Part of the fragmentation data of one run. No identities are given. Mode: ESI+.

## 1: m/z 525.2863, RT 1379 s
(271.1132,128);
(382.2977,141);
(397.2470,263);
(409.2943,111);
(423.1805,104);
(445.3909,92);
(465.2253,241);
(467.0481,159);
(471.3568,135);
(479.0352,95);
(480.1029,188);
(481.4225,288);
(482.1613,138);
(489.0580,147);
(497.3832,105);
(506.7540,754);
(507.2676,999);
(508.1057,206)

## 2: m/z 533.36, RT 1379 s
(405.0830,165);
(406.3380,118);
(417.0340,75);
(457.2209,57);
(469.3276,68);
(472.2819,63);
(473.1784,189);
(475.0861,73);
(487.3060,95);
(488.2084,117);
(489.4285,191);
(491.2905,56);
(497.3009,352);
(502.6553,103);
(506.1655,48);
(514.4307,95);
(515.0615,999);
(516.1981,135)

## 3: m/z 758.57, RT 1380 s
(368.9785,113);
(392.9801,128);
(400.2669,217);
(525.3269,270);
(535.2218,118);
(547.8945,210);
(571.4086,156);
(608.8828,126);
(627.5024,127);
(639.7051,162);
(645.1774,110);
(658.7078,179);
(675.3039,145);
(695.1163,142);
(718.5079,115);
(722.1605,426);
(740.2212,999);
(743.1579,289)

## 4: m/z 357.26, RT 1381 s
(265.0912,77);
(273.1403,93);
(293.3081,81);
(297.2879,169);
(298.1276,122);
(299.1395,86);
(311.1724,166);
(311.8517,70);
(314.2694,84);
(315.1793,61);
(320.9377,87);
(325.1737,123);
(326.9450,79);
(329.1454,77);
(338.2093,149);
(339.1326,999);
(340.2478,230);
(348.0979,99)

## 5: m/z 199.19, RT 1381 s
(81.8852,84);
(83.0334,117);
(92.9715,133);
(94.0500,68);
(95.0183,86);
(96.0583,109);
(97.0819,160);
(98.0559,77);
(111.1275,129);
(121.0858,71);
(121.9864,66);
(139.9667,91);
(153.1365,286);
(156.0334,96);
(157.0123,144);
(171.0309,243);
(181.0223,999);
(182.0746,80)

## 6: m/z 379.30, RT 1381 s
(133.0433,212);
(177.0768,56);
(220.9542,51);
(229.2130,58);
(239.1884,282);
(265.2352,43);
(273.2203,92);
(297.0926,51);
(317.1357,44);
(319.0817,64);
(333.1491,136);
(334.3497,49);
(335.2209,101);
(337.1351,41);
(343.2565,70);
(351.1924,53);
(361.1876,999);
(362.2959,112)

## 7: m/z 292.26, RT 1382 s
(150.9893,64);
(152.0722,57);
(219.1153,999);
(237.0888,83);
(246.0762,61);
(248.0600,59);
(250.0624,66);
(274.1067,425);
(275.0892,119)

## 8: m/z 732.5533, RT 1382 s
(263.0139,119);
(496.2198,651);
(536.0335,120);
(570.1527,204);
(586.9020,168);
(589.9939,122);
(605.1936,397);
(605.7715,172);
(607.1434,261);
(612.3229,424);
(666.7549,110);
(688.7649,175);
(690.3420,108);
(695.9315,265);
(696.5015,145);
(700.3126,121);
(714.2231,999);
(715.3307,164)

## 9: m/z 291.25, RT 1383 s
(88.9611,95);
(132.9480,214);
(150.9314,999);
(191.1797,46);
(229.1336,74);
(231.1295,66);
(233.0793,51);
(245.1180,94);
(248.2087,42);
(249.0292,77);
(255.1974,51);
(263.1741,44);
(273.1184,650);
(274.1206,91)

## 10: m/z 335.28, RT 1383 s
(132.9341,151);
(177.0278,113);
(195.0309,578);
(229.2505,159);
(251.2115,70);
(261.1082,59);
(262.9073,44);
(271.0680,44);
(277.0958,68);
(289.0520,89);
(291.2136,94);
(293.2686,50);
(299.1216,104);
(300.2654,41);
(307.1553,58);
(317.1110,999);
(318.1838,152)

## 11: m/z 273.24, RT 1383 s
(185.0939,111);
(187.0394,93);
(199.1781,136);
(210.9751,133);
(213.1795,263);
(214.0429,151);
(215.2604,156);
(216.9848,147);
(227.1592,159);
(229.0601,118);
(229.9963,152);
(231.0554,186);
(237.1952,77);
(244.2542,113);
(245.1679,390);
(255.0970,999);
(256.0083,370);
(258.1684,97)

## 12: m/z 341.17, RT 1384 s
(228.9884,109);
(285.0991,999);
(323.0813,109)

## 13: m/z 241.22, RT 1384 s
(80.9321,360);
(83.0056,200);
(94.9405,115);
(98.9718,77);
(106.9360,119);
(108.8993,610);
(120.8934,156);
(123.0093,579);
(134.9573,434);
(149.0388,530);
(163.1303,73);
(182.0498,99);
(195.1088,82);
(199.0823,112);
(205.1573,308);
(213.1992,200);
(223.0308,999);
(223.8336,126)

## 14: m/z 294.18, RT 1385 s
(148.9847,253);
(149.9360,159);
(166.8932,113);
(168.0500,159);
(220.2116,187);
(221.1579,68);
(234.1249,47);
(236.2415,54);
(238.2350,117);
(248.2792,174);
(249.1594,101);
(250.1523,47);
(252.1427,99);
(258.2364,96);
(266.2455,106);
(275.2005,47);
(276.1468,999);
(277.0674,223)

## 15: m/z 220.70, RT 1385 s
(123.0699,97);
(136.0936,144);
(160.0181,79);
(161.1698,190);
(163.1606,148);
(164.1160,120);
(165.0489,154);
(173.8273,93);
(175.1101,170);
(176.0527,93);
(177.1158,286);
(178.1492,196);
(179.0548,220);
(192.2319,115);
(193.0732,245);
(201.9778,530);
(203.0554,999);
(203.9849,350)

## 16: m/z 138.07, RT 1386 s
(55.9514,188);
(84.0036,67);
(95.9769,999);
(108.9240,66);
(110.1214,689);
(111.0655,154);
(120.0367,477);
(121.1283,467)

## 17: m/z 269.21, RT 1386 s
(97.0036,41);
(155.0820,62);
(174.9505,40);
(180.9338,58);
(205.0861,79);
(213.2350,92);
(223.0487,102);
(227.1819,42);
(233.1418,101);
(241.2113,86);
(251.0464,999);
(252.0378,127);
(269.2071,107)

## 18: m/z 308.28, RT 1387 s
(193.1264,66);
(221.1005,69);
(226.2591,75);
(234.1977,82);
(236.1654,62);
(248.2877,103);
(262.1749,93);
(263.2842,73);
(264.1779,158);
(265.2566,59);
(272.1256,124);
(276.2369,75);
(277.2874,61);
(280.2961,144);
(290.0660,999);
(291.0781,732);
(293.2550,71);
(299.7492,75)

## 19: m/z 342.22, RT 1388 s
(175.0516,140);
(285.0899,126);
(286.0836,105);
(288.2095,255);
(324.1851,999)

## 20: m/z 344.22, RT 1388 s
(175.1083,97);
(213.1585,57);
(288.1523,254);
(289.2021,79);
(325.2385,259);
(326.1939,999);
(327.2424,53)

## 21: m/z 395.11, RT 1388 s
(155.1187,65);
(203.0481,52);
(231.2085,54);
(249.1185,231);
(266.9536,49);
(268.1687,150);
(279.0895,46);
(331.1924,57);
(335.1170,47);
(337.1351,49);
(349.0004,204);
(350.0773,48);
(351.2935,56);
(358.1883,51);
(367.2249,69);
(376.2776,295);
(377.0351,999);
(386.3017,52)

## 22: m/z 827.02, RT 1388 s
(450.3675,138);
(488.1616,195);
(522.3675,145);
(569.3285,226);
(583.3534,225);
(623.0690,231);
(699.1008,231);
(714.1740,219);
(736.6009,699);
(744.2371,239);
(746.0753,247);
(758.5560,435);
(767.9355,262);
(781.1617,373);
(790.9874,592);
(808.0967,598);
(809.0585,999);
(809.6732,150)

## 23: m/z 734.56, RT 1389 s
(299.1801,133);
(479.3509,168);
(497.8553,295);
(508.1311,160);
(550.3896,198);
(571.2252,296);
(606.1428,201);
(665.8501,197);
(674.3856,117);
(677.3080,210);
(690.4926,152);
(698.3185,150);
(701.8641,191);
(715.8091,290);
(716.3317,999);
(717.0244,131);
(717.5782,193);
(725.7580,115)

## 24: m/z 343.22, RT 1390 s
(175.0876,156);
(176.1360,85);
(211.0399,55);
(288.2188,252);
(289.2161,288);
(324.1130,881);
(325.1977,999)

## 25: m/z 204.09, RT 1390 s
(125.9064,627);
(138.0076,109);
(143.9837,50);
(162.0147,82);
(167.9382,399);
(176.1221,51);
(186.0017,999);
(187.0483,67);
(189.0120,240)

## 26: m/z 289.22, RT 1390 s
(144.9721,48);
(172.9973,52);
(185.1737,217);
(187.0780,370);
(191.1656,53);
(201.0374,56);
(211.1255,46);
(213.2032,114);
(229.1560,114);
(230.1528,47);
(232.8594,53);
(243.0764,112);
(245.0579,119);
(247.0515,57);
(253.2691,116);
(261.1729,81);
(271.1629,999);
(272.1660,94)

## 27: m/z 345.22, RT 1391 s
(175.0776,118);
(176.0580,84);
(213.1199,42);
(288.3079,150);
(289.2259,276);
(326.1417,644);
(327.1206,999)

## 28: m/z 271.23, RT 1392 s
(211.1780,82);
(215.0276,42);
(225.1570,110);
(229.0356,90);
(235.2212,84);
(243.2213,90);
(253.1436,999);
(254.0429,91)

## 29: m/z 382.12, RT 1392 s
(153.1129,48);
(201.1781,105);
(219.2287,118);
(237.1331,398);
(255.1742,68);
(266.2281,43);
(319.1407,58);
(329.0343,42);
(337.2567,41);
(338.1700,66);
(346.3409,50);
(346.9945,44);
(363.2424,62);
(364.2283,456);
(365.0288,999)

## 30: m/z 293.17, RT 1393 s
(127.0627,71);
(148.9799,999);
(166.9241,431);
(219.1115,327);
(220.1398,196);
(237.0546,47);
(247.0820,125);
(257.0986,162);
(265.1060,43);
(274.0114,46);
(275.1473,813)

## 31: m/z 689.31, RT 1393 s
(387.0795,294);
(409.2179,218);
(415.2661,257);
(459.9902,204);
(461.5147,185);
(481.4781,192);
(516.7797,171);
(534.8074,203);
(561.5699,949);
(594.4115,237);
(626.9343,366);
(630.7960,240);
(643.5333,475);
(644.4836,233);
(652.9971,640);
(670.4691,391);
(671.2810,999);
(672.3256,296)

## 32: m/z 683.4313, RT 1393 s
(317.2810,97);
(467.1168,93);
(502.5120,105);
(511.4720,203);
(555.1771,285);
(556.2808,113);
(585.2071,113);
(590.5609,130);
(601.2909,142);
(619.0599,177);
(625.5110,318);
(626.3552,98);
(632.9843,217);
(637.0013,124);
(638.5936,124);
(647.2769,197);
(665.1875,999);
(666.2758,103)

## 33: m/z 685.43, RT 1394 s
(209.2179,102);
(373.3471,97);
(405.0352,102);
(430.3886,102);
(439.2198,112);
(521.0872,166);
(535.1982,154);
(557.1307,145);
(581.2990,134);
(600.5533,95);
(621.2170,261);
(626.8857,169);
(631.2661,333);
(639.1464,101);
(641.2328,485);
(648.5062,149);
(667.3602,999);
(668.2595,193)

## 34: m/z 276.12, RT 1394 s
(175.9044,79);
(204.1444,122);
(212.0901,89);
(215.0858,82);
(215.8698,277);
(217.1423,79);
(218.0146,168);
(230.0668,206);
(232.2706,159);
(233.2165,183);
(235.2272,70);
(240.2675,119);
(244.2155,77);
(248.0592,228);
(257.1055,246);
(258.2328,999);
(259.1183,109);
(261.2220,107)

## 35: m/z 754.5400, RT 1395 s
(571.2070,141);
(572.3199,49);
(627.2304,48);
(695.3884,999);
(718.2900,44);
(736.2614,128);
(737.4286,56)

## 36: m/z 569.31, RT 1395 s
(411.0574,91);
(439.2429,74);
(441.1536,315);
(442.0115,95);
(449.2401,66);
(481.3713,132);
(487.1540,60);
(490.3837,99);
(507.2754,76);
(509.1983,109);
(512.5280,85);
(523.0985,181);
(532.7714,136);
(533.3660,121);
(534.1842,94);
(541.3141,66);
(551.1154,999);
(552.0649,169)

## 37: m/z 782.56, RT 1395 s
(309.9958,183);
(403.3466,177);
(445.9807,265);
(451.3692,138);
(476.5584,154);
(527.1862,165);
(594.4955,170);
(610.2338,372);
(654.0585,609);
(707.9390,425);
(709.7769,370);
(720.0716,221);
(721.1047,163);
(738.1755,172);
(746.3249,429);
(750.3311,203);
(764.3922,425);
(765.1545,999)

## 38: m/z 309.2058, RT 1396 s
(114.9887,46);
(161.0288,82);
(221.0381,774);
(231.1849,47);
(235.2469,44);
(239.1217,52);
(241.1352,44);
(249.0871,116);
(253.0475,981);
(263.0877,274);
(265.0488,119);
(273.0348,189);
(277.0246,680);
(281.1488,161);
(290.1694,52);
(291.0734,999);
(292.0410,159)

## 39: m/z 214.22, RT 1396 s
(70.9330,10);
(101.9991,80);
(111.9824,10);
(116.0875,45);
(128.1500,9);
(140.1185,12);
(143.8837,15);
(158.0132,78);
(168.0597,23);
(169.0884,19);
(172.1868,44);
(172.9460,116);
(186.1550,42);
(196.1493,114);
(197.0227,27);
(198.2497,10);
(199.0845,16);
(214.2212,999)

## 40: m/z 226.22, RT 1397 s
(94.9222,99);
(108.9328,40);
(111.0010,46);
(114.0205,55);
(134.9908,55);
(136.9682,42);
(142.0310,40);
(166.1944,84);
(184.1926,51);
(191.1748,949);
(198.0771,67);
(208.0833,292);
(209.0511,999)

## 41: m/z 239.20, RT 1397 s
(133.0698,77);
(151.0770,47);
(157.1834,45);
(163.0619,41);
(165.1928,49);
(169.0302,65);
(179.0409,177);
(180.0491,54);
(192.8661,89);
(196.9694,230);
(211.0267,118);
(221.0965,999);
(222.0113,71);
(224.1087,54)

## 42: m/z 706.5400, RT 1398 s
(358.0926,270);
(417.3623,423);
(431.0083,325);
(476.1067,396);
(580.0108,430);
(601.3774,322);
(605.4107,276);
(623.8302,389);
(626.1292,281);
(660.8162,266);
(662.2124,356);
(663.1335,490);
(670.1139,520);
(670.6423,655);
(671.4825,346);
(680.5065,360);
(688.3699,999);
(689.3124,318)

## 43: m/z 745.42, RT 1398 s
(327.6633,162);
(399.2138,171);
(429.3229,177);
(455.1990,129);
(491.3348,170);
(562.2281,263);
(613.5805,161);
(660.9188,190);
(665.0973,205);
(666.3108,120);
(672.1055,115);
(699.6234,235);
(701.4038,119);
(709.5240,157);
(713.0590,132);
(726.9265,571);
(727.4285,999);
(736.7572,121)

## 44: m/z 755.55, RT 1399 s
(352.3750,102);
(417.4362,78);
(572.4414,296);
(625.3856,152);
(627.2696,132);
(628.0065,65);
(647.3622,57);
(686.9881,86);
(688.4878,62);
(690.3289,60);
(695.2626,77);
(696.4399,999);
(718.9192,255);
(723.6166,155);
(727.4836,70);
(736.9833,230);
(737.6319,97);
(738.2614,69)

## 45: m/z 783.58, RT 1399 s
(431.0861,167);
(525.4452,105);
(601.1638,151);
(617.0076,121);
(621.5667,124);
(655.1144,958);
(655.6159,113);
(697.0320,311);
(701.5788,123);
(703.2009,296);
(712.2852,244);
(714.7857,132);
(720.9827,165);
(723.5760,182);
(725.6645,186);
(746.9752,170);
(753.4349,469);
(765.2570,999)

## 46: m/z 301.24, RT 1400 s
(165.2160,47);
(173.0301,58);
(187.1849,53);
(217.1001,63);
(223.0376,47);
(240.1982,49);
(241.0522,160);
(242.1198,65);
(245.1699,91);
(255.1488,242);
(255.9036,61);
(257.2325,51);
(259.2745,112);
(265.1949,77);
(269.0986,210);
(273.2803,78);
(283.0813,999);
(284.1888,148)

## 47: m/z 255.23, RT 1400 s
(113.0453,41);
(131.1476,42);
(142.9540,62);
(184.9511,88);
(195.0369,52);
(199.0573,126);
(209.1563,115);
(211.1718,48);
(213.1296,55);
(219.2793,220);
(223.1058,45);
(227.2004,59);
(237.1714,999);
(238.0125,173);
(240.2066,44)

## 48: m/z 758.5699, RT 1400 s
(257.0591,137);
(463.9667,233);
(477.4335,141);
(482.4356,133);
(582.3459,149);
(612.0919,345);
(634.8973,154);
(646.5660,112);
(662.8846,164);
(676.6903,240);
(677.4315,175);
(698.0593,169);
(701.5222,208);
(715.6854,110);
(722.0143,300);
(730.1686,114);
(740.0421,999);
(740.9318,288)

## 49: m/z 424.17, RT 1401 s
(278.3026,763);
(342.0251,115);
(347.0439,96);
(361.1055,226);
(364.0476,130);
(365.2373,101);
(366.8235,105);
(371.3075,97);
(379.2435,172);
(379.9941,194);
(387.2055,137);
(388.1583,122);
(391.4120,142);
(396.2716,195);
(405.1226,682);
(406.2385,999);
(406.9948,248);
(415.4729,149)

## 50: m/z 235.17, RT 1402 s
(179.0237,999);
(217.1704,105)

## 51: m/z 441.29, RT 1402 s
(267.3106,50);
(277.0428,68);
(291.0000,57);
(311.2133,51);
(325.2335,75);
(335.1346,49);
(360.9273,68);
(377.3806,87);
(379.1697,60);
(381.1824,136);
(382.9790,66);
(395.2121,101);
(396.1544,55);
(397.3894,109);
(404.9801,181);
(412.3441,64);
(423.1785,999);
(424.0351,218)

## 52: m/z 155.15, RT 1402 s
(72.9265,999);
(109.0796,106);
(113.0660,114);
(113.9021,347);
(127.0017,103);
(137.1385,323)

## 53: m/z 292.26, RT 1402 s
(219.1062,999);
(234.2104,62);
(246.2104,100);
(264.2015,67);
(274.0879,362);
(275.0665,185)

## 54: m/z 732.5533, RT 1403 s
(339.0632,438);
(363.1141,494);
(445.9859,465);
(476.2600,403);
(478.2509,305);
(493.9987,492);
(496.2415,476);
(574.0783,340);
(581.8114,266);
(583.3373,301);
(614.7628,286);
(669.2137,487);
(670.1709,411);
(688.0911,766);
(696.4907,270);
(705.4039,427);
(714.0904,973);
(714.5962,999)

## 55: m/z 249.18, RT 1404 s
(193.0941,999);
(231.0713,138)

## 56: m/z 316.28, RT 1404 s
(105.9483,870);
(174.9409,84);
(178.0379,83);
(216.1396,73);
(220.0681,57);
(231.8905,56);
(242.2110,148);
(246.1654,54);
(255.2327,588);
(256.2523,96);
(258.2427,54);
(270.2058,73);
(271.0971,74);
(273.2318,68);
(288.2891,103);
(298.1145,999);
(299.1332,199);
(301.1301,72)

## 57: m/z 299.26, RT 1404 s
(183.0069,47);
(199.0054,70);
(211.0856,47);
(225.0490,68);
(229.0722,64);
(243.1471,50);
(253.2874,116);
(255.2750,77);
(257.1362,91);
(263.1688,129);
(269.0482,56);
(271.2097,69);
(281.1490,999)

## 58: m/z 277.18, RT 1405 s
(171.2001,42);
(177.1312,48);
(179.1536,50);
(189.1142,54);
(190.1760,52);
(203.1378,88);
(204.2404,87);
(217.1587,105);
(219.1844,71);
(220.9798,337);
(231.0198,118);
(232.0083,53);
(233.2218,67);
(235.0560,348);
(245.2022,133);
(249.2557,68);
(259.0638,999);
(260.1715,73)

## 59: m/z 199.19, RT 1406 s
(71.9065,143);
(80.9548,290);
(82.9383,296);
(84.0556,246);
(93.8829,154);
(96.9936,167);
(97.9453,163);
(109.9805,155);
(111.9770,133);
(122.1312,167);
(139.1323,172);
(153.0589,162);
(157.1101,193);
(163.1200,157);
(171.1234,240);
(181.0388,999);
(182.0650,210);
(184.2273,146)

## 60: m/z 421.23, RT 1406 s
(146.9198,125);
(202.9585,54);
(221.1114,46);
(321.1277,999);
(403.0703,157)

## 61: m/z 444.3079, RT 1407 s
(271.2581,43);
(399.1436,999);
(402.1535,42);
(408.3661,43);
(412.3875,53);
(425.3458,58);
(426.1483,246);
(427.1499,354)

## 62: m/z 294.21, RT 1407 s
(221.0493,812);
(248.1314,46);
(266.1979,42);
(276.1365,378);
(276.8549,999)

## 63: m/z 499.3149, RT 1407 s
(270.2905,66);
(303.0738,67);
(352.9889,128);
(371.1953,285);
(372.1280,71);
(399.0895,999);
(437.2501,84);
(439.2737,78);
(445.3016,169);
(453.0825,228);
(455.2368,137);
(462.8183,142);
(463.7637,121);
(475.3360,64);
(480.5455,150);
(481.1422,925);
(482.3517,125);
(484.4145,84)

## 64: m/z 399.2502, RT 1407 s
(198.9660,329);
(199.9211,145);
(299.0658,893);
(300.0734,999);
(382.2637,151);
(383.0905,48)

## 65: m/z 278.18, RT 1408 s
(164.9917,49);
(171.9440,68);
(174.1696,59);
(188.0259,57);
(201.1967,66);
(204.0422,81);
(219.1484,459);
(220.2488,81);
(220.9375,68);
(222.1725,219);
(232.0408,135);
(235.2263,42);
(236.1499,76);
(242.1565,68);
(243.1212,128);
(250.2368,137);
(260.1383,999);
(261.1127,192)

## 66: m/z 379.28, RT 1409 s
(263.1119,106);
(333.2157,108);
(343.2501,64);
(361.1853,999);
(362.0029,117)

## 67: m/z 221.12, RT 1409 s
(161.0730,40);
(165.0338,999);
(179.0350,132);
(203.0496,512)

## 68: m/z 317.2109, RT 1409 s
(151.0402,52);
(174.0991,55);
(220.1695,49);
(221.0454,56);
(223.1252,48);
(244.0116,73);
(244.7438,68);
(258.2901,68);
(259.2036,64);
(261.2442,69);
(272.1860,261);
(274.3003,111);
(276.2575,152);
(277.1525,54);
(281.9432,85);
(290.2069,163);
(300.2141,999);
(301.2632,186)

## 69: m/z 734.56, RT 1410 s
(350.2618,185);
(417.8200,228);
(448.0897,162);
(458.0478,189);
(514.9485,151);
(565.0190,157);
(595.3907,140);
(607.3375,326);
(634.8962,229);
(654.3644,131);
(676.0616,237);
(689.2581,211);
(690.2735,230);
(691.6782,251);
(698.3135,999);
(716.1765,665);
(717.4835,150);
(732.2530,138)

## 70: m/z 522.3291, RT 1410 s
(316.3094,47);
(350.1834,53);
(353.3254,53);
(360.9211,63);
(405.1798,51);
(417.3291,100);
(421.1651,58);
(459.1531,96);
(461.3685,70);
(462.3947,48);
(465.1753,85);
(476.7530,70);
(478.2388,75);
(482.3184,57);
(486.2821,300);
(487.2346,61);
(504.0582,999);
(505.1570,288)

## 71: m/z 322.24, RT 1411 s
(171.8907,43);
(181.1248,42);
(204.2243,55);
(238.1751,41);
(240.0866,50);
(258.1419,115);
(262.0385,87);
(263.1693,66);
(264.1914,49);
(276.1958,202);
(277.1694,96);
(278.1359,274);
(286.2403,126);
(289.7280,47);
(294.2185,101);
(304.1324,999);
(305.1611,134)

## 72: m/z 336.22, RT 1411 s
(221.1768,519);
(237.2365,82);
(250.0646,59);
(264.1905,73);
(273.9941,60);
(276.2458,222);
(276.9391,999);
(280.1538,229);
(290.1157,81);
(291.0689,119);
(292.1709,163);
(293.2835,76);
(294.2123,125);
(300.2396,90);
(304.1795,53);
(308.1934,335);
(318.2007,970);
(319.1759,212)

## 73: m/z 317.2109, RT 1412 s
(189.0310,53);
(197.2450,43);
(211.0757,45);
(213.1239,40);
(215.1129,64);
(219.1285,43);
(229.1777,72);
(239.2655,103);
(243.2030,62);
(253.1946,100);
(257.2053,243);
(271.2632,193);
(274.2419,40);
(275.1242,166);
(281.2955,153);
(289.2152,79);
(299.1682,999);
(300.2139,45)

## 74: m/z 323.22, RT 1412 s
(175.1963,49);
(189.1183,72);
(191.0932,59);
(207.0918,105);
(209.1506,52);
(216.9323,47);
(240.9413,52);
(249.1084,45);
(259.1515,77);
(277.0923,263);
(278.1005,45);
(279.1236,151);
(287.1662,78);
(288.2772,48);
(291.0773,60);
(295.0966,102);
(305.1418,999);
(306.1380,103)

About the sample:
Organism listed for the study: Coral reef sea water
MS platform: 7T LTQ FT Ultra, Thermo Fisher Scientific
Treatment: off reef seawater
Setting: near-shore hard bottom reef
Material: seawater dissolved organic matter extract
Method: reverse phase LC, positive ESI, FT-ICR
Study: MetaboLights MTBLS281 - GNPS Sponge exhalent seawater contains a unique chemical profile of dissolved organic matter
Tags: Coral reef sea water
Repository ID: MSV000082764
